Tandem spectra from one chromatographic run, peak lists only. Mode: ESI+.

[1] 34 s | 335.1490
80.9473:4 81.1025:5 82.9445:15 90.9761:47 164.9205:5 198.9565:8 220.9339:7 276.0963:5 284.9413:9 335.1458:100

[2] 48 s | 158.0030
97.0071:17 106.9915:25 125.0021:100 140.0697:6 148.0181:4 158.0025:9

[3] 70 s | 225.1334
89.0592:99 101.0592:100 107.0698:37 119.0698:19 133.0856:14 145.0854:27 163.0960:26 207.0396:18 207.0763:15 225.1296:62

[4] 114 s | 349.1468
217.1041:6 303.0939:1 303.1316:2 305.1107:1 306.1323:2 331.0892:3 331.1274:6 331.1641:1 332.1112:1 349.1428:100

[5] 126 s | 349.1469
217.1041:4 244.0947:1 289.1181:1 303.0962:2 303.1342:4 305.1498:1 317.1110:1 331.0916:4 331.1294:10 349.1447:100

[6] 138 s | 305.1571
259.1104:2 259.1437:12 261.0872:1 261.1230:1 263.1024:2 277.1188:1 287.0648:1 287.1013:4 287.1364:3 305.1538:100

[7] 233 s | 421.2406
421.1955:100 421.2400:67

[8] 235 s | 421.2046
421.1954:100 421.2502:72

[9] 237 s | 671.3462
349.1833:1 481.2599:1 525.2864:10 526.2900:2 671.3442:100

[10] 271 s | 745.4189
745.4159:100

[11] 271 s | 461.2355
461.2350:100

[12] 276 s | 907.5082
907.5056:100 907.6574:5 907.7282:4

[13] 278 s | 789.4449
789.4428:100 789.5674:4 789.6249:3

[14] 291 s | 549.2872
549.2864:100

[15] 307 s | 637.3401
636.3274:3 637.3381:100

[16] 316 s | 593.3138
463.2510:1 593.3119:100

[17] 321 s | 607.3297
607.3283:100

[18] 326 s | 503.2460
349.1823:64 350.1857:9 503.2446:100

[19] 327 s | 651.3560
651.3537:100

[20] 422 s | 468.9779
169.0127:6 174.0671:12 175.0748:5 176.0784:1 186.0155:1 300.9716:1 324.0615:1 326.9507:1 342.0719:1 468.9766:100

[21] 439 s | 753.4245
753.4220:100

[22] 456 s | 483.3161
89.0593:5 133.0855:5 157.1218:100

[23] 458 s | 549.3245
548.3094:22 549.3223:100

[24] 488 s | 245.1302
209.1532:100 245.1333:15

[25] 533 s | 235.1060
111.0533:22 151.0387:53 152.0419:3 235.1058:100

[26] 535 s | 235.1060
111.0531:17 151.0385:44 235.1054:100

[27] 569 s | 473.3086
109.1015:1 123.0807:1 125.0962:1 143.0702:1 149.0963:2 189.1120:3 415.2314:7 437.2135:25 455.3168:1 473.3066:100

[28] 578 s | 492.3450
254.1148:4 353.3040:14 456.3670:94 492.3441:100

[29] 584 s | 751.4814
122.8405:2 151.0750:3 165.2145:2 184.0727:15 191.1066:2 252.8577:2 277.7786:2 501.4524:2 693.3098:3 751.4818:100

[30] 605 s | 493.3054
254.1149:6 255.1180:6 457.2548:34 457.3271:100 457.3702:10 493.3009:46

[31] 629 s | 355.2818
193.1005:1 355.2811:100

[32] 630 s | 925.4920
347.0937:25 365.1033:10 405.1367:28 489.2440:36 515.2599:11 651.2962:100 652.3009:11 677.3101:28 763.4368:10 925.4883:53

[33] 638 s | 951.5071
347.0930:25 365.1031:7 405.1349:84 406.1382:11 515.2593:55 516.2612:15 677.3110:100 678.3143:33 789.4470:8 951.5013:44

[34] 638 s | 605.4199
81.0698:14 135.1167:12 145.1015:11 171.1165:12 173.1326:11 215.1798:13 229.1945:10 257.1893:16 569.3400:10 605.4115:100

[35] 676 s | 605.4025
95.0846:4 181.0826:6 327.1755:4 349.1615:12 425.3227:5 447.3081:12 453.3557:6 475.3368:19 489.3501:5 605.4106:100

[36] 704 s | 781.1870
80.9334:2 244.1417:2 313.0920:3 416.9756:2 432.7665:2 469.2701:4 576.1392:2 579.5465:2 651.6108:2 781.1837:100

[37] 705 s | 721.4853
285.2408:12 309.2412:8 397.2727:79 398.2765:10 467.2600:8 469.2751:90 470.2786:16 493.2748:65 494.2775:13 721.4824:100

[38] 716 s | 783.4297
270.9849:11 273.1792:10 329.0267:5 555.2189:100 556.2221:18 783.4260:46

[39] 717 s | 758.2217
91.0568:15 149.0444:17 167.0550:36 225.0424:20 239.0935:35 299.0609:100 344.9755:16 355.0685:25 359.0273:73 415.0345:20

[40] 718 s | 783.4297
270.9850:11 273.1792:9 329.0268:4 555.2186:100 556.2219:24 783.4263:45

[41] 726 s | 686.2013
91.0569:45 167.0551:36 225.0426:30 239.0945:45 299.0611:21 355.0692:27 357.0670:34 359.0275:86 360.0279:49 361.0254:100

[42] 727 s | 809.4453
270.9846:14 273.1775:6 288.9955:5 299.1931:10 329.0261:7 555.2188:100 581.2347:54 809.4413:93

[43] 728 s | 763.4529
195.0014:7 285.2419:10 307.2235:7 325.2343:51 326.2373:24 327.2394:14 535.4317:95 536.4348:38 537.4382:100 553.2429:7

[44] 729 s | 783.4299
270.9852:12 273.1793:10 329.0272:5 555.2192:100 556.2225:26 557.2203:6 783.4270:46

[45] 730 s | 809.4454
270.9848:15 273.1786:6 299.1940:8 329.0268:12 555.2182:100 556.2221:9 581.2335:55 582.2372:7 809.4405:69

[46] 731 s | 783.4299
270.9848:12 273.1790:10 329.0265:5 555.2183:100 556.2215:27 557.2198:6 783.4258:47

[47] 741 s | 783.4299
270.9853:11 273.1792:10 329.0269:5 555.2191:100 556.2220:22 783.4270:46

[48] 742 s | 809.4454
270.9849:19 273.1793:6 288.9947:4 299.1952:9 329.0268:10 555.2188:100 556.2226:8 581.2348:58 582.2395:5 809.4423:77

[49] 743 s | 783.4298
270.9849:11 273.1793:10 329.0265:5 555.2187:100 556.2222:23 783.4262:46

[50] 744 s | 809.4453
270.9852:19 273.1791:7 299.1949:10 329.0269:10 555.2192:100 556.2238:5 581.2354:60 809.4410:75

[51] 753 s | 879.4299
270.9853:17 321.1785:18 329.0270:9 577.2039:10 603.2188:100 879.4249:44

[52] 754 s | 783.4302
270.9853:11 273.1796:9 329.0269:5 555.2194:100 556.2225:21 783.4276:49

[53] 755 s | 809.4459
270.9855:20 273.1772:7 299.1952:13 329.0244:11 555.2183:100 581.2339:68 809.4420:80

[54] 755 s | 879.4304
270.9852:20 321.1792:15 329.0247:10 577.2031:19 603.2184:100 629.2288:7 879.4242:49

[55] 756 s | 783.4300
270.9846:9 273.1791:8 329.0264:4 555.2185:100 556.2217:16 783.4267:46

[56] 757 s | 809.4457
270.9847:19 273.1795:10 299.1944:8 329.0266:11 555.2183:100 556.2216:7 581.2346:79 582.2360:6 809.4407:83

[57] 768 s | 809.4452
270.9845:16 273.1778:9 288.9950:5 299.1940:12 329.0254:10 555.2183:100 556.2199:5 581.2339:77 582.2315:5 809.4409:75

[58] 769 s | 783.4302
270.9848:10 273.1792:9 285.2405:4 329.0257:5 555.2184:100 783.4263:54

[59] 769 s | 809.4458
270.9839:17 273.1789:11 299.1945:10 329.0262:10 555.2183:100 556.2188:4 581.2336:79 809.4425:74

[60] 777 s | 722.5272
397.2729:9 398.2775:6 467.2330:27 533.9152:4 537.3104:100 537.7702:4 568.6282:4 607.3896:23 611.8922:4 645.6544:4

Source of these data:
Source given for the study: environmental samples
Instrument: LTQ Orbitrap Elite
Preparation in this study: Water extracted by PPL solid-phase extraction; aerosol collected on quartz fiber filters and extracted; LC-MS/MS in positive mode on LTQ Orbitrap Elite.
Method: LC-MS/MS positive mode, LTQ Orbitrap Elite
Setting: surf zone
Material: seawater or river water
Extract: PPL solid-phase extraction
Site: Imperial Beach
Latitude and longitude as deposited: 32.58 N, 117.13 W
Project: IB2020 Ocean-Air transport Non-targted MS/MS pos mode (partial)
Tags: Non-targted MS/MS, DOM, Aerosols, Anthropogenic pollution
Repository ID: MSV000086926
